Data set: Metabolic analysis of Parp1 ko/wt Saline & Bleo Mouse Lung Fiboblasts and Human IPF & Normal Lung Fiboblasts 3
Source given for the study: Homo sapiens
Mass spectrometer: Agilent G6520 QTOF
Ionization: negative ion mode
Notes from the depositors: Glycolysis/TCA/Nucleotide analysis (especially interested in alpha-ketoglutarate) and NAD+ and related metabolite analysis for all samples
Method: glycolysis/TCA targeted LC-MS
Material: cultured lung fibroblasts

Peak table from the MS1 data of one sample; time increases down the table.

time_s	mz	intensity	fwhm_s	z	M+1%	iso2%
965	345.087	7.4e2	31	-	-	-
965	263.050	6.9e2	17	-	-	-
966	342.068	9.0e2	15	-	-	-
966	248.047	7.1e2	15	-	-	-
967	284.269	8.6e2	19	-	-	-
968	154.027	1.4e3	16	-	-	-
968	487.284	9.5e2	62	-	-	-
968	342.071	8.0e2	16	-	-	-
968	581.956	6.9e2	11	-	-	-
968	882.021	6.3e2	48	-	-	-
970	856.986	6.0e2	9	-	-	-
971	325.020	8.3e2	19	-	-	-
971	171.102	8.0e2	26	-	-	-
971	982.416	7.8e2	9	-	-	-
971	1005.963	6.8e2	8	-	-	-
971	94.925	5.8e2	51	-	-	-
972	258.921	7.7e2	10	-	-	-
972	160.840	6.1e2	22	-	-	-
974	258.037	1.2e3	9	-	-	-
975	241.216	1.3e3	76	-	-	-
975	959.512	6.6e2	13	-	-	-
976	248.042	9.6e2	27	-	-	-
976	272.055	8.9e2	7	-	-	-
976	176.045	6.0e2	29	-	-	-
977	325.016	1.3e3	77	-	-	-
977	260.023	1.0e3	13	-	-	-
977	197.806	8.5e2	22	-	-	-
978	755.983	8.7e2	47	-	-	-
978	134.893	7.8e2	45	-	-	-
978	174.954	6.8e2	28	-	-	-
978	581.952	6.0e2	16	-	-	-
979	292.887	7.1e2	15	-	-	-
979	234.923	6.7e2	15	-	-	-
979	193.053	6.1e2	9	-	-	-
979	621.334	6.0e2	7	-	-	-
980	274.054	7.8e2	13	-	-	-
980	209.933	7.2e2	18	-	-	-
981	284.268	1.0e3	7	-	-	-
983	284.265	9.6e2	20	-	-	-
983	959.522	6.3e2	13	-	-	-
984	233.924	7.3e2	27	-	-	-
984	959.510	7.0e2	8	-	-	-
984	253.215	6.7e2	15	-	-	-
985	261.056	1.4e3	26	-	-	-
986	199.170	6.2e2	10	-	-	-
989	92.927	7.3e2	22	-	-	-
989	171.135	7.2e2	5	-	-	-
991	285.100	9.4e2	30	-	-	-
991	1007.996	7.1e2	46	-	-	-
991	299.008	6.1e2	24	-	-	-
992	116.968	1.1e3	5	-	-	-
992	1010.022	7.4e2	126	-	-	-
993	258.921	8.7e2	37	-	-	-
993	909.058	6.1e2	43	-	-	-
993	174.989	6.1e2	8	-	-	-
994	431.225	9.8e2	22	-	-	-
994	346.030	9.7e2	11	-	-	-
994	160.007	8.6e2	19	-	-	-
994	210.089	8.1e2	6	-	-	-
994	136.935	5.8e2	15	-	-	-
995	346.035	1.1e3	13	-	-	-
995	273.091	1.1e3	21	-	-	-
995	387.019	6.8e2	11	-	-	-
996	177.033	1.0e3	23	-	-	-
996	403.986	9.1e2	25	-	-	-
996	197.056	7.4e2	8	-	-	-
996	193.055	7.3e2	11	-	-	-
997	254.077	1.3e3	12	-	-	-
997	228.098	1.2e3	12	-	-	-
997	260.088	1.0e3	19	-	-	-
997	350.041	9.2e2	15	-	-	-
997	343.212	7.6e2	17	-	-	-
997	695.078	6.9e2	9	-	-	-
997	153.066	5.9e2	11	-	-	-
998	673.096	1.2e3	14	-	-	-
998	497.167	8.5e2	9	-	-	-
999	679.100	8.5e2	17	-	-	-
1000	145.060	6.3e2	17	-	-	-
1000	318.071	6.0e2	11	-	-	-
1000	581.955	5.8e2	20	-	-	-
1001	116.966	1.2e3	8	-	-	-
1001	983.999	1.2e3	35	-	-	-
1001	115.075	8.0e2	23	-	-	-
1001	171.098	6.1e2	7	-	-	-
1001	229.087	5.9e2	11	-	-	-
1001	695.074	5.8e2	5	-	-	-
1001	192.955	5.8e2	19	-	-	-
1002	248.072	1.3e3	14	-	-	-
1002	171.136	7.3e2	10	-	-	-
1002	1080.007	6.6e2	46	-	-	-
1003	309.079	1.2e3	8	-	-	-
1003	284.268	9.9e2	36	-	-	-
1003	228.100	8.2e2	9	-	-	-
1003	699.214	6.8e2	14	-	-	-
1004	318.076	1.0e3	22	-	-	-
1004	1029.435	6.2e2	15	-	-	-
1005	281.057	7.2e2	15	-	-	-
1007	134.894	9.2e2	24	-	-	-
1007	642.213	7.9e2	15	1	56	-
1008	959.985	1.4e3	39	-	-	-
1008	176.983	1.3e3	55	-	-	-
1008	315.181	9.7e2	18	-	-	-
1008	459.951	6.1e2	11	-	-	-
1008	253.214	5.8e2	14	-	-	-
1009	958.393	9.8e2	8	-	-	-
1009	487.287	8.5e2	8	-	-	-
1009	269.249	5.9e2	18	-	-	-
1010	295.041	8.4e2	15	-	-	-
1010	470.254	8.3e2	12	-	-	-
1010	668.184	6.9e2	15	1	52	-
1011	176.045	8.1e2	25	-	-	-
1012	288.908	1.1e3	33	-	-	-
1012	755.977	7.9e2	10	-	-	-
1013	176.981	1.2e3	10	-	-	-
1015	470.257	9.7e2	14	-	-	-
1015	274.053	8.7e2	16	-	-	-
1015	173.957	7.5e2	34	-	-	-
1016	487.282	7.7e2	33	-	-	-
1016	94.980	6.1e2	56	-	-	-
1017	116.968	1.3e3	46	-	-	-
1017	482.143	7.5e2	17	-	-	-
1017	174.953	6.8e2	30	-	-	-
1018	299.003	6.9e2	10	-	-	-
1019	136.935	7.3e2	23	-	-	-
1020	259.127	1.7e3	18	-	-	-
1020	284.126	8.2e2	17	-	-	-
1020	253.215	6.9e2	25	-	-	-
1020	233.922	6.8e2	36	-	-	-
1020	909.050	6.0e2	23	-	-	-
1021	199.071	7.8e2	13	-	-	-
1022	256.235	1.7e3	185	-	-	-
1022	241.218	8.8e2	9	-	-	-
1024	203.066	1.7e3	16	-	-	-
1024	130.087	8.8e2	34	-	-	-
1024	193.053	7.8e2	28	-	-	-
1025	896.020	8.7e2	15	-	-	-
1025	421.024	6.7e2	5	-	-	-
1025	345.077	6.2e2	9	-	-	-
1027	152.937	7.7e2	62	-	-	-
1028	232.009	1.4e3	12	-	-	-
1028	285.102	9.8e2	22	-	-	-
1029	351.100	1.6e3	18	-	-	-
1029	78.959	1.6e3	30	-	-	-
1029	293.112	8.5e2	15	-	-	-
1029	223.021	6.3e2	13	-	-	-
1030	373.082	1.4e3	14	-	-	-
1030	233.077	1.3e3	13	-	-	-
1030	241.215	1.2e3	32	-	-	-
1030	369.066	1.0e3	17	-	-	-
1030	239.058	9.9e2	8	-	-	-
1030	755.983	8.3e2	77	-	-	-
1030	334.087	8.1e2	8	-	-	-
1030	243.160	6.4e2	8	-	-	-
1031	274.110	1.1e3	17	-	-	-
1031	219.068	1.1e3	9	-	-	-
1031	344.027	9.6e2	12	-	-	-
1031	334.031	8.8e2	16	-	-	-
1031	355.073	7.8e2	8	-	-	-
1031	310.106	6.3e2	17	-	-	-
1031	199.169	5.8e2	28	-	-	-
1032	193.049	9.1e2	17	-	-	-
1033	290.099	1.7e3	17	-	-	-
1033	161.044	1.6e3	12	-	-	-
1033	273.123	1.2e3	15	-	-	-
1033	487.280	7.1e2	10	-	-	-
1033	371.055	6.6e2	7	-	-	-
1034	145.054	1.4e3	16	-	-	-
1034	389.055	9.4e2	15	-	-	-
1034	235.177	6.9e2	36	-	-	-
1035	605.997	1.8e3	22	-	-	-
1035	827.985	1.6e3	8	-	-	-
1035	581.955	1.2e3	4	-	-	-
1035	284.264	1.2e3	6	-	-	-
1035	176.983	1.1e3	58	-	-	-
1035	1176.235	1.0e3	34	1	48	-
1035	940.000	8.3e2	8	-	-	-
1035	728.997	7.2e2	7	-	-	-
1035	299.006	6.7e2	12	-	-	-
1035	305.022	6.7e2	17	-	-	-
1035	411.062	6.6e2	12	-	-	-
1035	882.022	6.3e2	37	-	-	-
1035	1080.007	6.1e2	103	-	-	-
1035	215.128	6.0e2	6	-	-	-
1036	173.083	1.2e3	14	-	-	-
1036	201.111	8.4e2	16	-	-	-
1036	131.033	7.5e2	11	-	-	-
1036	355.069	7.2e2	10	-	-	-
1037	159.066	6.6e2	14	-	-	-
1038	261.063	1.1e3	6	-	-	-
1038	193.052	6.6e2	9	-	-	-
1039	614.143	8.5e2	10	-	-	-
1039	171.101	8.2e2	32	-	-	-
1039	344.031	6.9e2	16	-	-	-
1040	154.994	9.6e2	13	-	-	-
1040	308.990	8.4e2	13	-	-	-
1040	190.973	7.8e2	5	-	-	-
1040	73.029	6.1e2	16	-	-	-
1041	241.216	1.2e3	56	-	-	-
1041	247.040	8.8e2	20	-	-	-
1042	536.070	1.6e3	12	-	-	-
